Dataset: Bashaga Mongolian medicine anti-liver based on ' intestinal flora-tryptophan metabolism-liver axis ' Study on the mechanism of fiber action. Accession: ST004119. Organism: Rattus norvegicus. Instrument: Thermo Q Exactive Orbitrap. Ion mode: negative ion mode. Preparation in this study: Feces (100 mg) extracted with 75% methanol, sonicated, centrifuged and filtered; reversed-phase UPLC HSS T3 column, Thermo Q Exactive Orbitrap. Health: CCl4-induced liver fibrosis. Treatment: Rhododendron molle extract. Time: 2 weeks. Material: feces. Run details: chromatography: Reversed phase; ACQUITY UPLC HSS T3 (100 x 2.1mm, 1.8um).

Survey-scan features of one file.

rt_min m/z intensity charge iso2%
3.67 301.1656 6.3e7 1 2
3.67 593.3343 7.1e6 1 8
3.67 383.1282 3.5e6 1 -
3.67 173.0810 2.7e6 - -
3.67 371.1280 2.3e6 - -
3.67 649.2876 2.3e6 1 -
3.67 285.1707 1.9e6 1 -
3.67 447.1300 1.5e6 1 -
3.67 289.1656 1.3e6 1 -
3.67 405.1196 1.1e6 - -
3.67 381.1918 1.0e6 1 -
3.67 323.1475 8.3e5 - -
3.67 364.1612 8.1e5 1 -
3.67 271.1551 7.6e5 - -
3.67 419.2110 7.0e5 - -
3.67 283.1550 6.6e5 1 -
3.67 417.1195 6.5e5 - -
3.67 347.1499 6.4e5 - -
3.67 385.0936 6.2e5 - -
3.70 387.1085 1.1e7 1 -
3.70 403.1033 6.6e6 1 -
3.70 347.1142 1.1e6 1 -
3.70 299.1499 9.1e5 - -
3.70 423.1695 7.4e5 - -
3.74 385.1438 1.6e7 1 3
3.74 315.1238 8.0e6 1 -
3.74 395.1708 1.7e6 - -
3.74 359.2076 1.1e6 1 -
3.74 183.0654 8.1e5 - -
3.74 405.1581 7.9e5 1 -
3.74 363.1813 6.6e5 - -
3.74 495.2963 6.2e5 - -
3.77 329.1030 3.2e7 1 2
3.77 361.1293 7.5e6 1 -
3.77 337.0387 4.0e6 - -
3.77 347.2437 1.6e6 1 -
3.77 527.3226 1.3e6 1 -
3.77 403.2337 8.8e5 1 -
3.77 321.1817 8.1e5 - -
3.77 541.2079 7.6e5 1 -
3.77 363.1086 7.5e5 - -
3.77 412.1036 6.8e5 - -
3.77 429.0280 6.5e5 - -
3.81 285.1132 2.3e7 1 -
3.81 165.0547 3.1e6 - -
3.81 241.1231 1.8e6 - -
3.81 659.2129 1.7e6 - -
3.81 389.1244 1.6e6 - -
3.81 392.0987 1.4e6 1 -
3.81 351.0849 1.3e6 1 -
3.81 497.3122 1.1e6 1 -
3.81 171.0653 1.1e6 - -
3.81 245.1391 1.0e6 - -
3.81 555.1869 9.2e5 1 -
3.81 265.0751 8.8e5 - -
3.84 343.2124 2.9e6 1 -
3.84 273.1707 2.9e6 1 -
3.84 357.0979 2.5e6 1 -
3.84 129.0545 2.2e6 - -
3.84 551.3226 1.3e6 1 -
3.84 491.2859 1.0e6 - -
3.84 195.0655 9.5e5 - -
3.84 501.2165 8.8e5 1 -
3.84 415.1795 8.2e5 1 -
3.84 291.0909 8.0e5 - -
3.84 223.0969 7.2e5 - -
3.84 379.2965 6.3e5 - -
3.84 385.2232 6.0e5 - -
3.88 187.0968 5.1e6 1 -
3.88 391.1400 2.6e6 1 -
3.88 345.2281 2.1e6 1 -
3.88 389.1639 9.7e5 1 -
3.88 492.2959 7.9e5 1 -
3.88 489.2521 7.2e5 1 -
3.88 319.1220 6.2e5 - -
3.92 297.0768 2.3e6 - -
3.92 317.1968 1.7e6 1 -
3.92 500.2977 1.4e6 1 -
3.92 319.1663 1.1e6 - -
3.92 472.2452 9.1e5 - -
3.92 381.2283 7.6e5 1 -
3.95 512.2684 1.0e6 1 -
3.95 445.2265 9.2e5 1 -
3.95 389.2546 8.8e5 1 -
3.95 419.1349 8.3e5 1 -
3.95 349.2020 7.3e5 - -
3.95 345.1344 6.9e5 - -
3.99 423.2752 1.6e7 1 4
3.99 481.3172 2.3e6 - -
3.99 424.1614 1.0e6 1 -
3.99 470.2842 7.0e5 - -
3.99 447.1296 6.8e5 - -
3.99 491.2633 6.2e5 - -
4.02 361.1657 7.3e6 1 -
4.02 583.1820 3.6e6 1 8
4.02 355.1221 2.8e6 - -
4.02 393.1954 2.3e6 1 -
4.02 301.1444 1.5e6 - -
4.02 407.1725 1.5e6 1 -
4.02 376.1038 1.4e6 1 -
4.02 313.1081 1.4e6 1 -
4.02 513.3433 1.3e6 1 -
4.02 479.3015 1.3e6 - -
4.02 503.3014 1.2e6 1 -
4.02 633.2931 1.2e6 1 -
4.02 393.2761 1.1e6 - -
4.02 375.2652 8.0e5 - -
4.02 456.2717 7.0e5 - -
4.02 385.1327 6.2e5 - -
4.02 199.0969 6.2e5 - -
4.06 421.2597 2.1e6 1 -
4.06 485.2214 1.6e6 1 -
4.06 537.3435 1.4e6 1 -
4.06 387.2390 1.1e6 1 -
4.06 549.3069 6.8e5 1 -
4.06 343.1187 6.3e5 - -
4.10 467.2648 9.2e5 1 -
4.10 459.2408 7.1e5 - -
4.10 505.3177 6.1e5 1 -
4.13 201.1125 5.3e6 1 -
4.13 363.1452 1.3e6 - -
4.13 359.2705 1.2e6 - -
4.13 673.2911 1.1e6 1 -
4.13 427.3176 9.5e5 - -
4.13 482.3205 6.9e5 - -
4.13 367.2124 6.7e5 - -
4.13 607.3139 6.4e5 1 -
4.17 365.2333 2.8e6 1 -
4.17 363.2178 2.6e6 1 -
4.17 365.1969 1.4e6 1 -
4.17 551.2682 1.3e6 1 -
4.17 132.8667 7.2e5 - -
4.20 503.3380 1.6e6 - -
4.20 567.2632 1.3e6 1 -
4.20 281.1394 7.4e5 - -
4.20 488.3101 6.6e5 - -
4.24 498.2895 1.0e6 1 -
4.27 423.2752 1.6e7 1 4
4.27 469.2805 6.6e6 1 -
4.27 403.2699 1.4e6 1 -
4.27 459.2524 9.2e5 1 23
4.27 486.2708 8.7e5 1 -
4.27 491.2631 8.3e5 - -
4.27 403.2489 7.4e5 1 -
4.31 285.1132 6.2e6 1 -
4.31 345.2282 6.1e6 1 -
4.31 511.3276 1.9e6 1 -
4.31 535.3278 1.1e6 1 -
4.35 391.1797 1.3e6 1 -
4.35 137.0232 7.4e5 - -
4.35 251.1287 6.3e5 - -
4.38 409.1901 3.5e6 1 3
4.38 305.1870 1.7e6 - -
4.38 555.2992 1.6e6 1 -
4.38 473.3270 1.1e6 - -
4.42 214.8794 7.9e5 - -
4.42 831.5621 6.1e5 1 -
4.45 331.2489 3.7e6 1 -
4.45 503.3379 1.8e6 1 -
4.45 215.1283 7.2e5 - -
4.49 407.1746 2.4e6 1 -
4.49 367.2488 9.9e5 1 -
4.49 197.8072 8.5e5 - -
4.49 583.2945 7.9e5 - -
4.49 497.3484 7.1e5 1 -
4.49 195.8101 6.0e5 - -
4.53 143.8640 1.1e6 - -
4.53 473.2574 6.4e5 1 -
4.56 365.2331 3.9e6 1 -
4.56 485.2907 1.7e6 1 -
4.56 329.2333 1.4e6 1 -
4.56 357.0616 8.0e5 - -
4.60 393.1953 1.4e7 1 -
4.60 553.2839 5.4e6 1 -
4.60 581.2786 5.1e6 1 -
4.60 401.0877 3.5e6 1 -
4.60 569.3149 3.3e6 1 -
4.60 567.2631 2.5e6 1 -
4.60 443.2570 1.9e6 1 36
4.60 517.3170 1.7e6 1 -
4.60 301.2018 1.6e6 - -
4.60 293.1064 9.0e5 - -
4.60 373.1688 8.9e5 - -
4.60 453.2523 8.0e5 - -
4.60 493.3173 7.1e5 - -
4.60 473.2911 6.0e5 1 -
4.63 453.2857 1.1e8 1 5
4.63 407.2800 8.6e7 1 4
4.63 815.5670 5.8e7 1 15
4.63 465.3218 7.0e6 1 4
4.63 297.1130 5.6e6 1 -
4.63 475.2676 5.5e6 1 -
4.63 360.1089 5.1e6 1 -
4.63 837.5484 5.0e6 1 13
4.63 357.1342 2.4e6 1 -
4.63 420.1299 2.3e6 1 -
4.63 895.5921 1.4e6 1 -
4.63 323.1862 1.2e6 - -
4.63 813.5512 1.0e6 1 -
4.63 327.1236 1.0e6 - -
4.63 553.2107 1.0e6 1 -
4.63 873.6083 1.0e6 1 -
4.63 390.1197 9.0e5 - -
4.63 537.2367 8.8e5 1 -
4.63 421.1871 8.3e5 - -
4.63 853.5215 8.0e5 1 -
4.63 375.1827 7.9e5 - -
4.63 528.3175 7.3e5 1 -
4.63 533.3114 7.2e5 1 -
4.63 523.2729 7.2e5 - -
4.63 419.2438 7.0e5 - -
4.63 899.5194 7.0e5 1 -
4.63 487.2371 6.8e5 1 13
4.63 492.2585 6.8e5 - -
4.63 915.4922 6.5e5 1 -
4.63 539.2681 6.5e5 1 -
4.63 515.3013 6.3e5 - -
4.63 451.3060 6.2e5 - -
4.67 501.3220 7.1e6 1 -
4.67 363.2176 6.9e6 1 -
4.67 487.3064 6.4e6 1 -
4.67 451.2701 1.3e6 1 -
4.67 525.2890 6.3e5 - -
4.70 405.2645 3.2e6 1 -
4.70 565.2474 8.4e5 1 -
4.74 473.3271 3.6e6 1 6
4.74 291.1237 3.5e6 1 -
4.74 500.2977 1.2e6 1 -
4.74 553.3197 6.6e5 1 -
4.77 567.2989 2.3e6 1 -
4.77 287.2227 2.0e6 1 -
4.81 229.1440 6.0e6 1 -
4.81 503.3378 5.9e6 1 -
4.81 671.2752 2.2e6 1 9
4.81 225.1491 1.7e6 - -
4.85 331.2489 2.3e6 1 -
4.85 526.3205 1.5e6 1 -
4.88 489.3221 6.0e6 1 -
4.88 143.8640 1.1e6 - -
4.88 552.3180 6.2e5 - -
4.92 453.2856 2.6e7 1 5
4.92 375.1845 3.2e6 1 3
4.92 815.5669 3.0e6 1 -
4.92 475.2676 1.6e6 1 -
4.92 553.2106 6.4e5 - -
4.95 407.2800 1.5e7 1 4
4.95 471.3112 1.2e7 1 -
4.95 517.3167 1.1e6 1 -
4.95 327.2175 7.6e5 1 -
4.99 521.3482 1.6e6 1 -
4.99 387.2863 7.4e5 - -
5.03 539.3040 1.0e6 1 -
5.13 485.3271 1.1e6 1 -
5.17 421.2596 4.5e6 1 -
5.17 579.2629 2.9e6 1 -
5.17 499.3067 1.1e6 1 -
5.17 313.2385 6.5e5 1 -
5.21 551.2683 6.5e6 1 2
5.21 377.2003 9.6e5 - -
5.24 484.3028 6.2e6 1 -
5.24 187.8601 2.9e6 - -
5.24 141.8669 2.7e6 1 -
5.24 387.2541 2.0e6 1 -
5.24 214.8794 2.0e6 1 30
5.24 189.8572 1.8e6 - -
5.24 433.2594 1.4e6 1 -
5.24 197.8514 1.4e6 - -
5.24 467.3128 1.3e6 1 7
5.24 122.8929 1.2e6 - -
5.24 195.8544 1.1e6 - -
5.24 168.8860 9.2e5 - -
5.24 421.3072 8.7e5 1 -
5.24 241.8986 8.1e5 - -
5.24 199.8489 6.8e5 - -
5.24 457.2832 6.1e5 1 -
5.28 473.3272 5.5e6 1 7
5.28 221.0814 1.8e6 1 -
5.32 487.3066 3.8e6 1 -
5.32 389.2699 1.3e6 1 -
5.32 593.3344 1.1e6 1 -
5.32 302.0668 6.3e5 - -
5.35 487.3427 1.5e7 1 6
5.35 501.3221 8.0e6 1 -
5.35 515.3012 7.2e6 1 5
5.35 197.8071 1.5e6 - -
5.35 195.8101 1.1e6 - -
5.35 498.2895 1.1e6 1 -
5.35 207.1020 7.2e5 - -
5.35 199.8042 6.8e5 - -
5.35 555.3314 6.2e5 1 -
5.39 329.2333 2.5e6 1 -
5.39 399.1843 6.1e5 1 -
5.46 193.0862 1.4e6 - -
5.50 451.2702 2.2e6 1 -
5.50 465.3221 1.7e6 1 -
5.50 565.2838 1.3e6 1 -
5.50 377.2003 1.2e6 1 -
5.50 423.2057 6.0e5 1 -
5.53 146.9648 3.6e6 - -
5.53 174.9551 1.5e6 - -
5.60 539.3045 1.6e7 1 4
5.60 553.2841 7.0e5 - -
5.64 499.3062 3.1e6 1 -
5.64 553.3202 2.2e6 1 -
5.64 596.3227 2.0e6 1 -
5.64 449.3270 2.0e6 1 -
5.64 567.2988 1.4e6 1 -
5.64 485.2907 1.4e6 1 -
5.64 421.1899 1.3e6 - -
5.64 447.3115 1.1e6 - -
5.64 493.3536 1.0e6 1 -
5.64 461.2917 9.6e5 1 -
5.64 487.2367 7.6e5 - -
5.64 523.2731 7.4e5 1 -
5.64 488.3097 6.6e5 - -
5.64 459.3108 6.4e5 1 -
5.64 491.3384 6.3e5 1 -
5.64 509.3114 6.2e5 - -
5.64 525.2887 6.1e5 - -
5.67 437.2905 2.3e8 1 5
5.67 391.2852 1.8e8 1 4
5.67 783.5769 1.3e8 1 15
5.67 359.1896 5.1e7 1 4
5.67 459.2726 1.2e7 1 -
5.67 537.2154 3.5e6 1 13
5.67 883.5016 3.5e6 1 21
5.67 805.5592 3.2e6 1 19
5.67 497.2940 2.6e6 1 -
5.67 477.3219 2.0e6 1 -
5.67 497.3483 1.9e6 1 -
5.67 551.3039 1.9e6 1 -
5.67 867.5296 1.8e6 1 21
5.67 293.1791 1.6e6 1 -
5.67 799.5714 1.5e6 1 -
5.67 721.4292 1.4e6 1 -
5.67 521.2426 1.4e6 1 23
5.67 475.2466 1.3e6 - -
5.67 325.1841 1.3e6 1 -
5.67 463.3065 1.3e6 1 -
5.67 409.2964 1.2e6 1 -
5.67 453.2622 1.2e6 1 -
5.67 926.4823 1.2e6 1 26
5.67 519.3322 1.1e6 1 -
5.67 371.9493 8.8e5 - -
5.67 495.3326 8.4e5 - -
5.67 427.2610 8.2e5 - -
5.67 423.1848 8.1e5 - -
5.67 545.2785 8.0e5 1 -
5.67 523.3093 7.9e5 - -
5.67 843.6332 7.7e5 1 -
5.67 527.2594 7.6e5 - -
5.67 126.9038 7.3e5 - -
5.67 531.2964 7.2e5 - -
5.67 498.3179 7.2e5 1 -
5.67 475.3065 6.9e5 - -
5.67 479.3380 6.9e5 1 -
5.67 265.1478 6.8e5 - -
5.67 897.5309 6.8e5 1 -
5.67 511.3268 6.6e5 - -
5.67 555.2989 6.0e5 - -
5.67 505.2645 6.0e5 1 -
5.71 407.2800 9.0e6 1 -
5.71 315.2540 8.8e6 1 -
5.71 393.1949 1.5e6 - -
5.71 491.3010 1.3e6 1 -
5.71 381.1716 1.1e6 - -
5.71 535.2730 8.5e5 1 -
5.71 257.1756 6.6e5 - -
5.74 537.2888 1.5e7 1 -
5.74 448.3059 9.2e5 1 -
5.74 593.3342 8.4e5 1 -
5.74 476.2628 6.0e5 - -
5.77 471.3113 1.3e7 1 3
5.77 486.3181 1.6e6 1 -
5.81 595.3496 4.1e7 1 7
5.81 658.3451 2.8e6 1 -
5.81 617.3312 2.3e6 1 -
5.81 781.5611 9.7e5 1 -
5.81 631.3261 8.6e5 1 -
5.81 593.1300 6.9e5 1 -
5.84 504.3693 1.3e6 1 -
5.88 538.3534 1.1e6 1 9
5.88 349.2149 7.5e5 1 -
5.92 617.3687 6.9e5 1 -
5.95 499.3065 2.1e7 1 -
5.95 567.2943 7.6e5 1 -
5.95 519.2783 7.3e5 1 -
5.95 309.1706 6.7e5 - -
5.99 435.2750 3.3e7 1 -
5.99 389.2697 1.8e7 1 -
5.99 293.1757 3.8e6 1 2
5.99 473.3275 2.7e6 1 -
5.99 457.2572 1.7e6 1 -
5.99 779.5459 1.2e6 1 -
5.99 236.1050 8.8e5 - -
5.99 425.2464 8.8e5 1 37
6.06 313.2385 3.8e6 1 -
6.06 465.3219 1.1e6 1 -
6.09 485.3272 1.1e7 1 6
6.09 580.3278 7.5e5 1 -
